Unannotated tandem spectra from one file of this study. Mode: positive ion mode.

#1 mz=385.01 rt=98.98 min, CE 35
strong (>30%): 229.90 249.00 341.07 365.43 366.21 367.19 381.77 384.86
medium (5-30%): 324.27 327.82 328.96 340.27 341.99 348.29

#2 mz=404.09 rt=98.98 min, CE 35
strong (>30%): 343.19 385.25 386.34 394.81 403.71
medium (5-30%): 270.05 287.91 313.64 344.14 347.99 358.46 360.12 388.36 401.61

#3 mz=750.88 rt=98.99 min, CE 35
strong (>30%): 468.28 475.45 485.31 565.62 661.53 665.68 733.06 738.64
medium (5-30%): 353.16 354.28 467.26 508.58 622.50 739.42

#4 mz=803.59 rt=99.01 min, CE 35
strong (>30%): 688.63 785.83 788.13
medium (5-30%): 498.95 515.89 577.82 638.71 684.65 713.07 731.80 739.46 786.64 790.12 793.89

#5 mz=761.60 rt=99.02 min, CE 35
strong (>30%): 743.87
medium (5-30%): 741.10
weak (<5%): 745.51 746.39

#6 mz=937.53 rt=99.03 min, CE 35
strong (>30%): 919.77
medium (5-30%): 353.57 416.80 625.88 734.87 810.11 848.25 872.78 875.68 913.42 920.76 922.47 924.57 927.61

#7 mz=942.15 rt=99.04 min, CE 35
strong (>30%): 880.03 921.72 924.67 930.06
medium (5-30%): 603.60 613.05 648.41 682.47 706.53 747.09 818.05 851.97 856.59 928.00

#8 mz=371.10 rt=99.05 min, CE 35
strong (>30%): 329.89 352.57 353.25 361.04 365.65
medium (5-30%): 200.95 215.08 243.22 300.66 317.83 327.12 327.75 347.78 358.93

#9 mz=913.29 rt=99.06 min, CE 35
strong (>30%): 549.41 649.61 657.34 688.76 728.73 798.26 800.77 842.91 843.65 849.95 861.90 894.82 897.44 901.27

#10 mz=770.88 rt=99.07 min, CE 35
strong (>30%): 753.07
medium (5-30%): 754.37
weak (<5%): 750.34 755.59

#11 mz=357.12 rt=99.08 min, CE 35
strong (>30%): 268.87 271.01 286.14 286.95 301.20 338.57 339.39 356.95
medium (5-30%): 266.89 313.43 333.73 334.83 340.67 347.65

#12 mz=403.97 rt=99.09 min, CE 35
strong (>30%): 385.17 386.21 403.74
medium (5-30%): 288.20 315.11 330.97 344.56 359.18 360.09 361.64 377.48 379.98 394.53 400.91

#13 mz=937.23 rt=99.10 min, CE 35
strong (>30%): 917.47 919.86 920.88
medium (5-30%): 641.62 689.10 743.75 749.95 803.69 859.01 860.35 871.22 876.83 918.83 924.86

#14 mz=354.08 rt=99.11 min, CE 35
strong (>30%): 282.29 283.13 309.33 312.80 335.25 336.16 337.14 354.18
medium (5-30%): 263.95 296.16 310.10 327.92 330.93 345.04

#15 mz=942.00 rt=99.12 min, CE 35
strong (>30%): 883.61 924.21 929.80
medium (5-30%): 570.12 578.86 624.27 688.60 706.57 797.01 805.28 877.72 921.95 925.89 931.36

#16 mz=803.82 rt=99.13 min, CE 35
strong (>30%): 345.28 460.41 593.64 609.97 623.92 678.46 759.61 783.72 784.79 786.43 788.66 790.49 792.33 794.05

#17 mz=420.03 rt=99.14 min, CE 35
strong (>30%): 274.98 329.97 346.21 348.18 378.92 381.21 396.50 401.41 402.21 410.89 419.79
medium (5-30%): 360.22 361.16 363.17

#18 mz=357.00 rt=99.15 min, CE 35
strong (>30%): 268.97 286.07 286.96 296.05 300.32 301.13 313.86 333.86 338.15 339.09 347.63 356.93
medium (5-30%): 284.97 333.00

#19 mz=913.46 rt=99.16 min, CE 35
strong (>30%): 627.58 684.49 742.83 767.46 777.65 782.04 788.55 798.57 800.67 820.82 824.47 852.81 895.36 896.54

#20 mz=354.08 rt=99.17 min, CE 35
strong (>30%): 282.07 283.23 335.20 336.23 344.76 353.91
medium (5-30%): 279.63 294.04 309.75 313.17 327.05 330.90 337.12 352.36

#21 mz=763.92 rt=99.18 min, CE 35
strong (>30%): 746.11
medium (5-30%): 743.32
weak (<5%): 747.43 748.43

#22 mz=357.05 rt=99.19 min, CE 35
strong (>30%): 269.12 284.93 286.97 301.14 315.25 338.31 339.29 357.01
medium (5-30%): 285.98 292.35 296.74 312.32 313.21 352.34

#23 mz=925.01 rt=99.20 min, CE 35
strong (>30%): 688.65 737.70 757.03 780.26 803.65 811.89 843.42 850.25 854.18 855.15 857.39 907.51 910.03 911.78

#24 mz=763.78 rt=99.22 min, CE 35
strong (>30%): 746.09
medium (5-30%): 743.16 747.51

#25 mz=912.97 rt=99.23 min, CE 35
strong (>30%): 382.11 751.20 776.63 788.37 840.47 868.76 894.84 897.87 898.53 900.56
medium (5-30%): 650.07 767.23 823.81 839.34

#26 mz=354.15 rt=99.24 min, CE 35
strong (>30%): 279.81 290.02 295.26 310.00 310.89 312.97 330.76 335.59 336.34 337.12 344.76 350.92 351.92 353.87

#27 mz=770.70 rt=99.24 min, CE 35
strong (>30%): 752.83
weak (<5%): 754.55 755.48 758.47

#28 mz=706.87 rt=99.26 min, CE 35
strong (>30%): 687.79 688.95
medium (5-30%): 532.28 590.68 615.16 619.96 647.68 663.26 689.98 691.34 693.60 695.93 697.01 698.15

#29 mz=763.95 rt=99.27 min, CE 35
strong (>30%): 746.11
medium (5-30%): 743.33
weak (<5%): 747.56 748.39

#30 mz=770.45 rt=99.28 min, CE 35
strong (>30%): 752.60
weak (<5%): 750.08 751.98 754.11 754.92 758.38

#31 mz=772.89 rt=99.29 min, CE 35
strong (>30%): 755.15
medium (5-30%): 752.54 754.31
weak (<5%): 756.55 759.72 760.99

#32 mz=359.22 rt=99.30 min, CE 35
strong (>30%): 298.79 340.95 359.54
medium (5-30%): 271.13 284.91 300.73 314.92 315.83 316.68 330.68 331.86 335.95 341.96 349.95

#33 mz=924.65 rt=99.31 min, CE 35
strong (>30%): 715.42 753.56 777.15 783.39 816.16 849.55 854.56 855.69 860.97 881.92 904.51 906.76 907.43 912.70

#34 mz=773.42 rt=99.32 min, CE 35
strong (>30%): 755.64
medium (5-30%): 752.80 754.83
weak (<5%): 757.19 757.92

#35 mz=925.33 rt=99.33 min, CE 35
strong (>30%): 460.51 688.42 725.36 758.49 763.51 780.83 782.61 801.97 848.79 850.89 907.01 907.63 908.97 912.58

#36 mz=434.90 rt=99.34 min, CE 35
strong (>30%): 416.27 417.23
medium (5-30%): 319.43 341.88 345.21 346.71 360.01 360.99 372.26 378.32 391.06 407.03 424.89 425.83

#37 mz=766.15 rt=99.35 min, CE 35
strong (>30%): 745.65 748.33
medium (5-30%): 747.61 749.39 752.39 753.88 756.56
weak (<5%): 560.99 681.48 693.87 702.66 722.63 750.67 751.59

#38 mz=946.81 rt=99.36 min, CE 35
strong (>30%): 929.15
medium (5-30%): 819.89 870.01 885.39 886.89 927.22 930.11 931.38 934.26
weak (<5%): 561.46 597.29 613.03 689.71 723.54

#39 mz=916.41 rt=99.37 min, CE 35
strong (>30%): 469.23 575.59 695.80 741.54 766.60 834.01 844.21 845.49 848.24 852.29 853.20 854.28 901.18 904.25

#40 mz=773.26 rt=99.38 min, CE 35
strong (>30%): 755.45
medium (5-30%): 752.77 754.84
weak (<5%): 757.24

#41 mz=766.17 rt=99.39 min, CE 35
strong (>30%): 748.31
medium (5-30%): 722.16 745.81 749.68 752.56 753.42
weak (<5%): 468.21 638.86 693.76 699.77 703.17 707.88 721.27 754.86

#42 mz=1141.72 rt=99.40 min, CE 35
strong (>30%): 1071.48 1078.34 1123.38
medium (5-30%): 704.65 881.24 985.61 1027.57 1052.07 1053.28 1060.31 1061.69 1067.87 1068.90 1072.65

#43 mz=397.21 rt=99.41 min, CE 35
strong (>30%): 305.38 379.31
medium (5-30%): 323.37 378.66
weak (<5%): 340.96 353.22

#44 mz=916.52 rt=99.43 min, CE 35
strong (>30%): 468.35 688.65 835.55 839.10 840.04 845.73 848.40 850.24 853.49 854.21 901.49 903.71
medium (5-30%): 754.84 897.23

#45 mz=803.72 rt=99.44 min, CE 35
strong (>30%): 786.19 788.65
medium (5-30%): 460.51 667.20 688.52 789.36 790.40
weak (<5%): 592.45 665.98 735.30 784.32 787.15 792.12 795.48

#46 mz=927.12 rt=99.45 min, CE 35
strong (>30%): 524.30 583.33 812.45 845.99 907.00 909.26 910.49
medium (5-30%): 762.01 767.48 777.32 778.81 858.78 871.92 883.92

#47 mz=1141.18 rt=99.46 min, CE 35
strong (>30%): 1123.01
medium (5-30%): 797.28 896.57 929.60 959.38 1028.22 1030.77 1053.94 1070.13 1074.42 1078.14 1124.67 1126.33 1128.66

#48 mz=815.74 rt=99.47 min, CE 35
strong (>30%): 729.27 742.49 796.58 797.89 799.57 800.45 803.82
medium (5-30%): 668.43 694.57 747.62 752.07 757.51 772.31 801.53

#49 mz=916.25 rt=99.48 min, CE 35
strong (>30%): 583.41 688.70 696.00 802.49 804.41 809.38 824.51 833.76 841.66 847.25 849.96 854.32 896.24 897.04

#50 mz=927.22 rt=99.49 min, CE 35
strong (>30%): 417.27 583.42 688.47 766.94 812.82 908.96 909.77 910.92
medium (5-30%): 585.43 626.64 811.40 815.95 855.22 861.05

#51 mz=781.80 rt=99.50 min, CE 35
strong (>30%): 763.81 770.09
medium (5-30%): 668.37 670.22 701.12 705.26 706.57 717.01 720.91 740.36 763.12 764.75 765.76 771.95

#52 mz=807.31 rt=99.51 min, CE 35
strong (>30%): 789.08 789.92 792.33 794.24
medium (5-30%): 403.16 513.14 541.24 667.51 740.95 742.53 747.14 790.62 791.39 796.66

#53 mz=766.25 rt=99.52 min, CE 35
strong (>30%): 748.42
medium (5-30%): 561.02 673.79 745.84 747.42 749.75 754.56
weak (<5%): 638.33 639.48 650.44 705.02 721.74 723.13 755.55

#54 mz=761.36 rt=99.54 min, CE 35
strong (>30%): 743.94
medium (5-30%): 741.12 743.33

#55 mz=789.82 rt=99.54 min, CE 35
strong (>30%): 670.78 715.83 717.53 724.93 771.28 772.35 776.24 777.85 780.41 786.31
medium (5-30%): 592.83 661.31 727.59 773.37

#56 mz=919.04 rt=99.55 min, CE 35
strong (>30%): 595.26 597.46 689.05 753.78 761.44 789.20 828.48 829.90 838.14 854.44 860.78 900.64 901.48
medium (5-30%): 345.32

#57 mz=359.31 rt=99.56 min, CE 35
strong (>30%): 298.75
medium (5-30%): 213.29 285.10 289.11 303.06 315.00 316.21 316.92 317.83 333.88 335.49 341.17 342.14 347.13

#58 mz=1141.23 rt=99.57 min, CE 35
strong (>30%): 1123.24 1125.17
medium (5-30%): 587.23 745.15 812.85 881.40 897.00 899.97 1007.11 1052.18 1071.95 1075.02 1077.92 1126.26

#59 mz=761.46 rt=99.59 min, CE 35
strong (>30%): 743.68
medium (5-30%): 740.95
weak (<5%): 745.09

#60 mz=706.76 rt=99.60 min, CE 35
strong (>30%): 545.62 626.07 687.34 688.22 691.43
medium (5-30%): 549.98 575.35 618.05 638.81 645.36 689.10 692.13 694.72 697.64

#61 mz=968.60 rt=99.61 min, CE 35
strong (>30%): 847.25 876.28 950.74
medium (5-30%): 365.34 375.21 432.32 632.54 745.52 746.62 779.14 860.63 894.25 894.87 951.86

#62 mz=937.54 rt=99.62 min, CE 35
strong (>30%): 919.94
medium (5-30%): 921.33
weak (<5%): 872.04 873.16 892.93 922.29 924.71 925.40

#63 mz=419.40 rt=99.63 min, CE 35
strong (>30%): 148.94 274.85 293.00 345.17 347.94 366.13 375.08 376.49 378.16 381.22 395.59 401.15 402.26
medium (5-30%): 126.80

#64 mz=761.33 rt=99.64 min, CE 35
strong (>30%): 743.66
medium (5-30%): 740.67
weak (<5%): 745.32 747.07

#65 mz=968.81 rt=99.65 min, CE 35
strong (>30%): 847.23 876.43
medium (5-30%): 347.22 531.55 632.42 722.76 745.59 836.53 841.53 850.18 860.67 907.07 951.05 956.40

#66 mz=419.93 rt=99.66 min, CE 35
strong (>30%): 274.61 345.09 348.08 360.16 363.11 363.99 365.87 378.15 381.24 396.68 401.26 402.08 410.82 419.96

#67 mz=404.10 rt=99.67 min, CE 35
strong (>30%): 360.55 380.57 385.56 394.90
medium (5-30%): 283.20 288.16 322.38 332.07 347.19 359.61 365.41 378.82 386.34 387.61

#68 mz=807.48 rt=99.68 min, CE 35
strong (>30%): 788.23 789.27 790.17
medium (5-30%): 609.21 623.07 692.64 694.22 698.53 726.87 762.96 767.04 792.17 793.33 795.01

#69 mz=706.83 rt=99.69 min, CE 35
strong (>30%): 687.58 688.38 689.35 691.29 693.59
medium (5-30%): 546.18 547.91 590.33 637.96 662.10 664.12 666.43 695.04 697.49

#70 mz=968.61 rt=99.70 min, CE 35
strong (>30%): 365.24 745.38 847.12 860.65 876.23 950.49 951.24 955.00 956.68
medium (5-30%): 375.13 432.39 632.50 881.62 953.10

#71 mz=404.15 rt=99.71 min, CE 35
strong (>30%): 343.23 360.08 361.06 380.66 385.53 386.20 387.09 389.18 403.99
medium (5-30%): 269.92 318.53 332.79 364.24 384.66

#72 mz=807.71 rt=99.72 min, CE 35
strong (>30%): 788.55 790.69 792.53 795.99
medium (5-30%): 468.66 606.03 634.31 654.59 673.35 713.79 736.54 752.58 789.37 798.27

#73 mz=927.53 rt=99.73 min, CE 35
strong (>30%): 583.55 626.75 789.89 805.17 811.09 812.36 814.63 848.90 864.23 882.94 909.33 910.45 911.25 912.54

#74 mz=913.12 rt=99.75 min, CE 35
strong (>30%): 569.50 685.37 687.79 756.37 767.49 777.92 797.44 798.71 825.35 839.26 842.02 844.77 893.03 905.35

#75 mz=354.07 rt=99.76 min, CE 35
strong (>30%): 294.08 309.89 328.83 335.37 336.24 344.83 353.80
medium (5-30%): 282.70 283.33 310.87 313.04 325.90 329.99 330.71

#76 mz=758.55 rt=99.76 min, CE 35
strong (>30%): 298.74 740.41 741.58 748.99
medium (5-30%): 469.71 503.06 673.59 682.07 686.02 689.51 695.06 738.17 738.88 749.83

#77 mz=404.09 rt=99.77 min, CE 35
strong (>30%): 275.04 288.25 330.16 331.84 343.95 348.14 358.99 360.08 378.57 380.80 385.25 386.13 391.46 394.84

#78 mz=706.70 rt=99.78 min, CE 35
strong (>30%): 634.83 644.46 646.16 688.08 688.74 689.50 693.76 695.40
medium (5-30%): 586.19 593.08 617.31 690.53 692.31 694.41

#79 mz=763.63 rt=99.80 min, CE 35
strong (>30%): 746.07
medium (5-30%): 743.13
weak (<5%): 747.35 748.24

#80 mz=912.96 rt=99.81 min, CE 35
strong (>30%): 569.44 767.35 837.80 846.46 894.83 895.81 900.14 900.76
medium (5-30%): 444.28 456.34 546.87 686.71 896.54 898.07

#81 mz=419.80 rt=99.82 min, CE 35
strong (>30%): 274.87 291.23 293.13 345.43 348.11 349.04 365.94 376.10 378.22 381.07 395.59 401.22 402.34 419.82

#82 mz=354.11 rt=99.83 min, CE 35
strong (>30%): 283.13 294.30 298.14 310.11 312.99 330.98 335.50 336.13 337.12 344.70 353.87
medium (5-30%): 328.98 339.25 345.73

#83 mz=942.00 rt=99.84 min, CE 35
strong (>30%): 921.65 924.44
medium (5-30%): 728.96 867.06 880.45 923.45 925.61 928.04
weak (<5%): 352.83 584.89 590.82 628.56 869.18 929.00

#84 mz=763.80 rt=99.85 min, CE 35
strong (>30%): 746.25
medium (5-30%): 743.44

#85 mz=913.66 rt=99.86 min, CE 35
strong (>30%): 345.34 496.57 569.40 767.69 768.89 779.55 784.69 793.99 848.02 854.59 868.05 869.02 901.32 903.03

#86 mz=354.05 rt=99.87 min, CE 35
strong (>30%): 282.26 283.07 313.37 326.06 335.24 336.34 337.23 341.96 344.22
medium (5-30%): 293.92 298.24 312.01 330.69 344.92

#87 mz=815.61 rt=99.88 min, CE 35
strong (>30%): 797.41 799.25 800.32 803.75
medium (5-30%): 325.19 489.76 539.37 578.47 596.71 607.47 688.05 704.07 728.16 796.45

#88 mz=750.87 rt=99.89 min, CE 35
strong (>30%): 467.29 468.24 475.32 485.35 622.14 661.45 665.38 732.28
medium (5-30%): 353.16 354.18 476.46 565.32 733.17 734.24

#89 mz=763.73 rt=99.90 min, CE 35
strong (>30%): 746.19
medium (5-30%): 743.26

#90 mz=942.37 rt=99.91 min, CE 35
strong (>30%): 922.09 924.92
medium (5-30%): 707.44 748.10 773.68 814.91 817.16 875.24 878.44 879.45 882.36 898.33 915.53 927.42

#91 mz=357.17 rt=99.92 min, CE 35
strong (>30%): 286.90 339.25 356.83
medium (5-30%): 268.98 284.84 285.91 297.03 328.85 329.93 330.79 334.81 338.33 339.96 348.80
